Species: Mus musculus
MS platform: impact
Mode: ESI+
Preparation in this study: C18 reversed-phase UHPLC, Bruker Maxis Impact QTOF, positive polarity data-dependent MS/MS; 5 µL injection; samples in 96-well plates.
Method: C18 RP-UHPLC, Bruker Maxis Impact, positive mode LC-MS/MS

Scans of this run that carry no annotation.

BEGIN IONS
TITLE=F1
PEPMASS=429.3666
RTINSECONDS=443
165.0887 100
166.0916 10
371.1818 8
205.1198 6
137.0952 5
355.2126 4
163.0714 3
373.2186 3
149.0929 2
372.1900 2
END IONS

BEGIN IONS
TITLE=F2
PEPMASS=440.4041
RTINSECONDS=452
337.1999 100
340.3174 29
319.1905 25
355.2118 19
283.2611 17
440.4069 17
338.2052 16
341.3235 9
320.1924 8
182.9480 7
339.2090 6
335.1589 5
END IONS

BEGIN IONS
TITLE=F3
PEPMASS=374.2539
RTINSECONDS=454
337.2010 100
149.0101 42
130.9998 33
112.0261 18
319.1920 17
338.2062 16
167.0212 16
355.2089 14
223.0459 8
263.2353 8
109.0978 8
206.1221 7
95.0842 7
197.1198 6
END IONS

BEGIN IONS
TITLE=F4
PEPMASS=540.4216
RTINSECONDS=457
340.3179 100
283.2596 38
540.4211 30
341.3229 22
102.0892 15
123.1141 13
284.2640 11
342.3293 4
366.3286 4
84.0791 3
485.3242 3
END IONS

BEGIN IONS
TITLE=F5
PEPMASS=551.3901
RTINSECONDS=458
374.2541 100
337.2013 70
374.7560 59
206.1224 34
197.1171 33
149.0096 21
243.1406 16
338.2028 14
375.2578 13
319.1906 12
130.9997 12
355.2118 10
263.2345 8
167.0204 8
END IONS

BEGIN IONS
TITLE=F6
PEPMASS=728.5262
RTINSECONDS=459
377.2621 100
374.2536 78
374.7555 38
378.2656 14
375.2573 11
337.2011 7
206.1224 6
243.1401 6
197.1174 5
393.2259 2
END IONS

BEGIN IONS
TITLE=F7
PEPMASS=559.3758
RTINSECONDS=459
335.1635 100
336.1659 27
263.2347 23
353.1750 21
409.1975 11
333.1499 9
351.1588 9
245.2215 7
264.2370 6
337.2641 6
354.1765 6
557.3779 5
161.1291 5
411.1986 4
END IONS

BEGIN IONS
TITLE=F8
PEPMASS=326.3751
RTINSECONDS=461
326.3745 100
186.2190 26
187.2205 3
END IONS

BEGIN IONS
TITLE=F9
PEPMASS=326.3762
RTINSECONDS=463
326.3743 100
186.2188 23
303.1859 7
END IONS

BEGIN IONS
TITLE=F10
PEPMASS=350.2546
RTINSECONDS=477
331.2121 100
313.2018 40
149.0106 27
131.0002 24
167.0213 23
223.0455 18
332.2165 18
112.0269 16
295.1897 8
231.1398 7
314.2070 5
123.1130 4
121.0300 4
85.1008 4
END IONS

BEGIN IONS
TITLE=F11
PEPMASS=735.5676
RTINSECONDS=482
379.2780 100
380.2815 23
376.2697 12
376.7716 7
244.1479 7
381.2835 3
END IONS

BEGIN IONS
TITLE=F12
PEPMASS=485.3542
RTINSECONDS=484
485.3562 100
321.2730 18
322.2785 5
END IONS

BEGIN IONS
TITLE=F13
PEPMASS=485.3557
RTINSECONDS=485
485.3544 100
483.3408 10
321.2745 9
337.2020 5
END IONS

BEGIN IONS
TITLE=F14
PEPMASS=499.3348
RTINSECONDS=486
499.3348 100
140.0658 18
497.3134 4
481.3244 4
END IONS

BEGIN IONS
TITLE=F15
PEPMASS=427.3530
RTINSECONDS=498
165.0893 100
191.1045 17
205.1193 16
149.0943 16
177.0888 16
203.1050 11
166.0920 11
163.1093 10
137.0933 7
219.1356 7
427.3561 7
135.0784 5
189.0882 5
189.1259 4
END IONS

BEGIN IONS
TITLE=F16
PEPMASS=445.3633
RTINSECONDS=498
165.0891 100
205.1200 23
427.3528 17
177.0887 16
149.0940 15
191.1032 12
219.1356 10
163.1109 9
189.0902 8
231.1331 8
217.1189 7
203.1424 7
206.1211 7
203.1078 7
END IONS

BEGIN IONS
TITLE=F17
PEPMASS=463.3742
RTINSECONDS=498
165.0893 100
427.3537 27
205.1196 26
191.1050 18
177.0899 15
166.0913 12
149.0941 11
203.1037 9
231.1370 8
219.1344 7
163.1096 7
428.3607 5
175.1094 5
97.0989 5
END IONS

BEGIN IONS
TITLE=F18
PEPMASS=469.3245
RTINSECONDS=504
187.0348 100
469.3249 30
188.0380 11
368.3462 8
319.2566 6
369.3500 4
205.0457 4
311.2935 3
312.2983 3
320.2571 3
END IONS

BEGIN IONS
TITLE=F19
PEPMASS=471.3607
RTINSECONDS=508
471.3618 100
187.0344 12
311.2917 7
END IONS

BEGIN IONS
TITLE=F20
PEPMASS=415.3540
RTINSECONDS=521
151.0736 100
191.1053 25
152.0770 10
177.0889 8
205.1210 6
123.0782 5
165.0890 4
192.1066 2
END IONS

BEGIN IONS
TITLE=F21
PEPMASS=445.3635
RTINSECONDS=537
165.0889 100
428.3587 21
205.1200 17
429.3655 13
166.0938 12
164.0821 12
177.0898 10
149.0941 9
191.1018 8
203.1034 7
427.3576 6
217.1201 5
137.0945 5
219.1343 5
END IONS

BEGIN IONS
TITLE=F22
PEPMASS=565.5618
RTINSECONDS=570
282.2769 100
310.3101 80
327.3352 28
299.3043 23
309.3248 17
283.2816 17
311.3113 15
281.2927 11
565.5624 9
328.3403 6
284.2809 6
312.3139 5
END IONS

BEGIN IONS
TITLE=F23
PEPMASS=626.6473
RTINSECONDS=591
623.0303 100
624.0323 81
541.0100 16
625.0373 13
190.9003 11
542.0035 10
559.0212 8
479.0010 7
331.9509 6
394.9711 6
622.0214 6
539.9993 6
END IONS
